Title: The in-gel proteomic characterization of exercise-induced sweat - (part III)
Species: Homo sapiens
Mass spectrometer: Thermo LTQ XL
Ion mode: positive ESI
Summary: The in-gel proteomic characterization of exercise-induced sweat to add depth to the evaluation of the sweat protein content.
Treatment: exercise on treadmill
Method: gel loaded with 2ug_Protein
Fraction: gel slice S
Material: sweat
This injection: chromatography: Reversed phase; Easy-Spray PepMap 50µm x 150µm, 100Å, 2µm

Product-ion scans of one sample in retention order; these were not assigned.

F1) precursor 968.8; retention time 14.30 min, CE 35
strong (>30%): 561.0 697.0 832.8
medium (5-30%): 696.4 854.2 855.0 874.7 950.5
weak (<5%): 675.0 850.9 873.0 920.0 924.7 941.4 945.5 967.1

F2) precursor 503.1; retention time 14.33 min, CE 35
strong (>30%): 281.2 415.2
medium (5-30%): 221.1 298.5 341.0 389.0 466.9 484.9
weak (<5%): 265.1 408.7 458.9 470.9 485.7

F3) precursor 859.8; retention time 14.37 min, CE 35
strong (>30%): 723.9 745.1 745.9 840.7 841.7
medium (5-30%): 430.9 560.9 564.7 576.9 722.8 746.8 762.6 763.7 764.8 765.6 791.2 802.1 813.9 823.2 842.7 859.8
weak (<5%): 440.8 544.9 567.1 586.9 588.0 679.1 689.8 699.4 709.0 728.0 793.3 819.7 821.2 836.0 836.9

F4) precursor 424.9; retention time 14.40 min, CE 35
strong (>30%): 159.0
medium (5-30%): 331.0 405.9 407.0
weak (<5%): 310.9 348.9 425.0

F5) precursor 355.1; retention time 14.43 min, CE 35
strong (>30%): 267.1
medium (5-30%): 285.1
weak (<5%): 284.5 336.9 339.2

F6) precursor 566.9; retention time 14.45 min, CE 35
strong (>30%): 430.9
medium (5-30%): 452.8 473.0 547.9 548.9
weak (<5%): 470.9 472.1 510.8 530.9 549.9 566.7

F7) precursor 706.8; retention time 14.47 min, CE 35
strong (>30%): 572.9 593.9 594.9 615.0 690.7
medium (5-30%): 437.1 520.8 571.8 576.8 593.1 612.2 613.9 632.7 672.5 690.1 691.8
weak (<5%): 291.0 459.1 485.2 529.3 588.9 589.8 621.3 627.2 631.8 638.9 644.7 650.2 654.3 663.1 665.1 677.8 679.7

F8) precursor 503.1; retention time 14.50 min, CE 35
strong (>30%): 281.1 415.0
medium (5-30%): 221.2 298.6 341.2 389.0 408.9 484.8
weak (<5%): 265.1 409.8 426.6 466.8 471.0 485.8 493.5 502.9

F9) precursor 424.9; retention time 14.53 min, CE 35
strong (>30%): 159.0
medium (5-30%): 330.8 405.9 406.9
weak (<5%): 310.9 424.5

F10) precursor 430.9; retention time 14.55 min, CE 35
strong (>30%): 159.0 341.1 342.1 343.0
medium (5-30%): 294.5 295.1 316.9 319.0 320.9 336.9 358.9 359.9 411.9 412.9
weak (<5%): 209.1 334.9 360.8

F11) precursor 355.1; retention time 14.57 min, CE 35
strong (>30%): 267.0
medium (5-30%): 284.9
weak (<5%): 336.9 339.1

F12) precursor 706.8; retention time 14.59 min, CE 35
strong (>30%): 572.9 595.0 615.0 690.1 691.0
medium (5-30%): 437.1 522.6 554.9 577.0 592.7 593.9 596.9 610.5 612.9 613.9 632.6 645.3 651.3 665.1 672.1 673.0 691.8
weak (<5%): 307.1 458.9 533.0 590.2 591.0 631.9 636.9 641.0 646.2 663.1 664.5 671.1 673.8 688.6

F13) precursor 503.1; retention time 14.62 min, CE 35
strong (>30%): 281.1
medium (5-30%): 221.0 298.7 341.0 389.0 408.8 415.2 484.8
weak (<5%): 265.1 466.9 485.9 502.9

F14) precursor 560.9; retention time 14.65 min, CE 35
strong (>30%): 424.9 446.9 467.0 541.9 542.9
medium (5-30%): 159.0 275.2 423.7 446.0 464.4 465.8 484.7 503.5 514.5 516.9 519.9 525.1 528.6 543.9 560.8
weak (<5%): 240.5 241.2 276.2 301.0 372.9 390.3 414.3 445.3 448.4 458.3 474.8 499.2 501.0 515.5 523.9 546.4

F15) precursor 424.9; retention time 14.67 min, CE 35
strong (>30%): 158.9
medium (5-30%): 331.0 405.8 406.8
weak (<5%): 311.0 424.7

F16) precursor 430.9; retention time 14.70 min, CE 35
strong (>30%): 159.0 341.1 342.0 343.0
medium (5-30%): 209.0 294.9 316.8 319.0 320.9 336.9 358.7 359.7 411.8 412.9
weak (<5%): 210.9 334.7 335.9 360.7 387.0 413.9

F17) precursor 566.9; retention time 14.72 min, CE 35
strong (>30%): 431.1
medium (5-30%): 430.5 453.0 473.0 548.0 548.9
weak (<5%): 451.7 472.1 522.9 530.4 531.1 549.7 557.8 566.8

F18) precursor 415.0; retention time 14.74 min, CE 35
strong (>30%): 327.0
medium (5-30%): 300.9 344.9 396.8 399.1
weak (<5%): 320.8 344.2

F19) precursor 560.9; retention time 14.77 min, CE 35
strong (>30%): 425.0 446.9 466.9 541.9 542.8
medium (5-30%): 159.0 275.2 312.3 368.4 369.1 414.4 424.1 445.8 497.7 519.9 522.9 543.8 551.4
weak (<5%): 386.1 413.5 441.2 464.9 484.1 485.0 488.2 499.0 500.1 509.4 510.8 514.2 516.9 526.2 538.4 540.5 550.6 561.1

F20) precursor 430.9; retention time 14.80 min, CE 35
strong (>30%): 158.9 341.1 342.0 343.1
medium (5-30%): 209.0 294.9 316.9 318.9 320.9 337.0 358.4 359.4 360.7 412.1 412.9
weak (<5%): 211.0 315.9 334.9 360.1 414.0 430.8

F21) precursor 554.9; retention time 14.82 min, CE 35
strong (>30%): 460.9 536.9
medium (5-30%): 399.3 417.2 418.3 419.0 440.1 441.0 458.6 477.8 478.7 511.0 534.8 536.0 538.2 545.7 554.7
weak (<5%): 309.0 400.2 409.5 425.0 429.1 449.0 459.4 476.8 490.6 492.2 492.8 498.1 508.2 509.0 522.4 523.2 533.6 540.0 544.1

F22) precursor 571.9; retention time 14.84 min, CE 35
strong (>30%): 436.7 459.0 554.1 554.9
medium (5-30%): 175.1 440.9 458.1 478.0 478.9 509.0 510.9 519.1 520.6 526.4 528.8 536.8 555.8 563.1 571.9
weak (<5%): 228.2 399.4 438.8 441.8 457.2 462.3 475.6 477.1 496.7 531.9 533.9 537.7 539.4 541.1 546.9 548.4 552.9

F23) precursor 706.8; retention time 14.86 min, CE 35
strong (>30%): 572.4 573.1 593.9 594.9 614.9 689.8 690.8
medium (5-30%): 307.1 436.5 501.1 521.1 562.7 570.0 571.3 576.8 581.4 592.9 595.8 600.1 611.3 612.5 613.7 641.0 642.0 662.8 665.1 668.0 672.9 673.5 674.6 676.5 679.4 680.5 688.3 691.6 695.5

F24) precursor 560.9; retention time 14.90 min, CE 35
strong (>30%): 425.1 446.9 466.8 542.0 542.9
medium (5-30%): 158.8 275.2 286.0 357.0 368.6 369.5 390.3 414.2 415.2 424.1 446.0 464.6 484.6 513.9 514.9 519.8 525.2 544.0 561.0
weak (<5%): 214.1 271.5 276.2 312.1 403.2 448.1 473.3 497.2 516.4 517.1 532.4 552.4

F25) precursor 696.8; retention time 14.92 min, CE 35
strong (>30%): 560.9
weak (<5%): 582.8 678.9

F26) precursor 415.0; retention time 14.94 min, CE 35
strong (>30%): 327.0
medium (5-30%): 300.9 344.7 397.1
weak (<5%): 320.8 399.0 405.2

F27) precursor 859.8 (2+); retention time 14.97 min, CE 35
strong (>30%): 744.8 745.9 840.4 843.7
medium (5-30%): 431.1 576.8 586.8 722.8 723.8 762.9 763.7 765.0 765.8 813.3 824.8 841.5 842.7
weak (<5%): 560.9 566.8 687.1 697.1 710.2 713.5 718.9 719.6 772.8 785.4 818.6 821.2 823.6 832.8 839.4 859.7

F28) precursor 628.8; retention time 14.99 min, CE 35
strong (>30%): 425.1 493.0 514.0 515.0 535.0 609.7 610.8
medium (5-30%): 423.1 452.5 492.0 496.9 530.9 533.8 552.9 565.1 582.0 582.8 592.2 593.1 598.6 604.2 606.1 607.1 608.0 611.5 629.0
weak (<5%): 349.9 410.3 424.2 473.0 518.8 537.1 542.0 586.9 590.7 596.9

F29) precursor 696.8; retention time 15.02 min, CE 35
strong (>30%): 560.9
weak (<5%): 582.9 602.9 678.9

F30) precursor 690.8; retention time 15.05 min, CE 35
strong (>30%): 576.2 577.0 596.8 672.2 673.0
medium (5-30%): 554.2 554.9 563.4 572.1 575.2 594.3 614.4 680.7 682.0
weak (<5%): 369.1 425.0 461.1 503.1 558.7 562.3 571.3 572.8 595.2 627.4 628.0 633.6 645.2 646.1 653.2 654.1 656.4 664.5 665.3 670.8 674.0 690.9

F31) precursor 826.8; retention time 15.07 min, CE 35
strong (>30%): 690.9
medium (5-30%): 689.8 707.7 708.4 712.0 712.9 732.8 808.2 809.0
weak (<5%): 545.0 554.1 561.0 596.6 730.3 750.1 781.2 789.7 790.6 792.6 807.3 826.8

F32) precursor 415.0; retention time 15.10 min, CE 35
strong (>30%): 326.9
medium (5-30%): 300.9 344.8 396.8
weak (<5%): 320.9 328.9 344.1 397.9 399.1

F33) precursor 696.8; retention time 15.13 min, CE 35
strong (>30%): 560.9
medium (5-30%): 582.9 678.7
weak (<5%): 602.9

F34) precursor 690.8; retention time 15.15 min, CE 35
strong (>30%): 596.8
medium (5-30%): 554.4 555.1 572.2 576.0 576.8 577.5 595.1 614.1 615.0 654.7 672.2 672.9 673.8
weak (<5%): 358.2 397.3 415.3 560.7 561.4 586.3 593.4 594.2 605.7 626.9 627.6 630.0 636.0 644.0 645.4 652.0 665.2 671.2 675.9 690.6

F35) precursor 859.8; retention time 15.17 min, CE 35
strong (>30%): 723.7 745.2 745.9 840.7
medium (5-30%): 431.0 560.8 576.8 587.6 722.9 762.5 763.9 765.1 766.0 797.4 822.6 823.5 838.2 841.7 842.7
weak (<5%): 456.6 460.2 483.0 609.8 619.0 670.8 715.2 796.3 800.9 801.6 805.5 813.8 815.0 819.4 820.0 826.9 847.3

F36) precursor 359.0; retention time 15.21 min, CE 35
strong (>30%): 341.0
medium (5-30%): 268.1 269.1 270.0 271.1 327.1 358.7
weak (<5%): 264.7 287.0 322.9 339.0 341.9 342.9

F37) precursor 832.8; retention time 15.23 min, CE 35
strong (>30%): 696.8
medium (5-30%): 424.9 431.0 561.0 718.7 738.8 814.7 817.4
weak (<5%): 717.8 813.9 815.5

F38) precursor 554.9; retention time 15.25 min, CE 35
strong (>30%): 441.0 461.1 535.8 537.0
medium (5-30%): 409.6 418.0 419.0 425.0 440.1 460.4 464.8 477.5 478.7 489.9 511.2 519.0 532.3 538.0 538.8 545.3 546.6 554.9
weak (<5%): 338.2 399.4 423.0 435.2 459.0 466.3 490.8 493.1 494.8 497.2 509.9 513.9 516.8 531.4

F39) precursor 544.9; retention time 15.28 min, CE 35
strong (>30%): 430.8 526.9
medium (5-30%): 158.9 288.3 319.3 409.0 429.7 450.0 451.0 487.3 498.7 501.1 526.1 527.7 534.9
weak (<5%): 191.1 201.0 266.3 357.2 377.4 408.0 432.4 448.0 448.8 456.7 460.3 468.4 469.1 477.1 485.3 503.5 504.4 518.7 522.8 525.1 544.6

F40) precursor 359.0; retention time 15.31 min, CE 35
strong (>30%): 341.0
medium (5-30%): 265.0 268.1 269.1 270.0 271.0 327.0 358.8
weak (<5%): 223.0 287.1 288.0 342.1 343.1 344.9
